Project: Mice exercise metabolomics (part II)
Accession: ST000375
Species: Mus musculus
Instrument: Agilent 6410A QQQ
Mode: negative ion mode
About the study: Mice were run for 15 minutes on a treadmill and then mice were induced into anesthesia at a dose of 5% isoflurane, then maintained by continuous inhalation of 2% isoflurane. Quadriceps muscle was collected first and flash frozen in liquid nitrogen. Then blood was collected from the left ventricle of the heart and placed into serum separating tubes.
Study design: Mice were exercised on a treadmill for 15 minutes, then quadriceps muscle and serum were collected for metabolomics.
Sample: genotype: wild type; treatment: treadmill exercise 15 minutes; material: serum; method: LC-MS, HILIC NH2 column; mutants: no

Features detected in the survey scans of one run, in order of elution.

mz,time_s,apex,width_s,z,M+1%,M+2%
228.081,285,1.9e3,35,-,-,-
125.019,285,1.9e3,38,-,-,-
253.220,286,1.5e3,7,-,-,-
879.344,286,1.1e3,55,-,-,-
691.319,287,1.8e3,43,-,-,-
297.110,288,3.5e3,15,-,-,-
1083.525,288,3.0e3,39,-,-,-
217.033,288,1.6e3,7,-,-,-
1149.057,288,1.5e3,36,-,-,-
269.219,288,1.2e3,12,-,-,-
560.249,288,8.6e2,41,-,-,-
213.016,289,2.0e3,15,-,-,-
1085.022,290,1.0e3,30,-,-,-
561.248,292,1.0e3,10,-,-,-
244.137,293,1.8e3,21,-,-,-
117.075,293,1.4e3,37,-,-,-
130.996,295,1.1e3,8,-,-,-
327.145,295,9.4e2,15,-,-,-
458.215,296,1.2e3,12,-,-,-
213.184,297,8.7e2,6,-,-,-
284.270,297,8.7e2,12,-,-,-
292.170,299,1.2e3,19,-,-,-
146.001,299,9.9e2,49,-,-,-
180.989,300,1.0e3,18,-,-,-
185.155,301,2.6e3,24,-,-,-
279.234,301,1.2e3,23,-,-,-
256.237,303,1.8e3,41,-,-,-
899.315,303,1.2e3,70,-,-,-
190.018,304,2.5e3,99,-,-,-
367.106,304,1.0e3,15,-,-,-
271.227,305,2.0e3,35,1,22,-
380.091,306,1.6e3,11,-,-,-
313.238,306,1.4e3,38,-,-,-
230.987,306,1.2e3,56,-,-,-
271.086,306,1.1e3,28,-,-,-
280.982,307,9.7e2,26,-,-,-
177.045,307,9.4e2,13,-,-,-
387.167,308,2.3e3,40,-,-,-
404.104,308,1.1e3,7,-,-,-
236.105,309,1.8e3,25,-,-,-
554.209,309,1.3e3,25,-,-,-
458.216,309,9.9e2,11,-,-,-
327.146,309,8.3e2,14,-,-,-
152.044,310,2.0e3,39,-,-,-
529.156,310,1.2e3,14,-,-,-
488.250,310,1.0e3,21,1,41,-
327.221,310,9.0e2,9,-,-,-
220.130,311,1.9e3,21,-,-,-
334.151,311,1.1e3,26,-,-,-
221.154,312,2.5e3,16,-,-,-
269.216,312,1.7e3,24,1,24,-
331.147,312,1.5e3,14,-,-,-
330.983,312,8.1e2,18,-,-,-
341.106,313,1.5e3,17,-,-,-
311.223,313,1.3e3,26,-,-,-
180.061,313,9.8e2,42,-,-,-
377.256,313,9.5e2,25,-,-,-
554.216,313,8.5e2,21,-,-,-
329.152,314,3.9e3,20,-,-,-
147.046,314,2.3e3,28,-,-,-
294.075,314,1.1e3,13,-,-,-
239.078,315,3.8e3,49,-,-,-
138.022,315,1.2e3,10,-,-,-
529.160,315,9.8e2,16,-,-,-
216.037,315,8.1e2,26,-,-,-
115.073,316,1.7e3,31,-,-,-
92.929,316,1.7e3,56,-,-,-
94.926,317,1.4e3,56,-,-,-
404.102,317,1.3e3,14,-,-,-
177.041,317,1.1e3,15,-,-,-
282.086,317,9.8e2,14,-,-,-
138.019,319,1.3e3,16,-,-,-
241.218,319,1.1e3,28,-,-,-
217.032,320,3.4e3,30,-,-,-
538.191,320,1.5e3,31,-,-,-
284.268,320,1.1e3,72,-,-,-
134.895,321,2.5e3,65,-,-,-
343.128,321,1.3e3,46,-,-,-
762.512,321,8.7e2,20,-,-,-
220.123,323,1.8e3,26,-,-,-
187.129,323,1.1e3,10,-,-,-
263.055,323,9.8e2,10,-,-,-
212.068,323,8.9e2,15,-,-,-
791.545,324,1.1e3,20,-,-,-
196.012,325,1.9e3,18,-,-,-
141.016,326,2.2e3,39,-,-,-
61.990,326,8.3e2,7,-,-,-
380.089,327,3.3e3,47,-,-,-
404.108,327,1.6e3,11,-,-,-
150.042,327,9.7e2,32,-,-,-
161.046,328,2.1e3,72,-,-,-
451.020,328,8.3e2,5,-,-,-
274.053,329,1.7e3,54,1,23,-
280.986,329,1.2e3,12,-,-,-
437.046,329,1.0e3,11,-,-,-
916.608,329,9.5e2,16,1,50,-
316.116,330,2.7e3,42,-,-,-
634.188,330,8.7e2,31,-,-,-
169.124,330,8.6e2,22,-,-,-
381.095,331,1.5e3,48,-,-,-
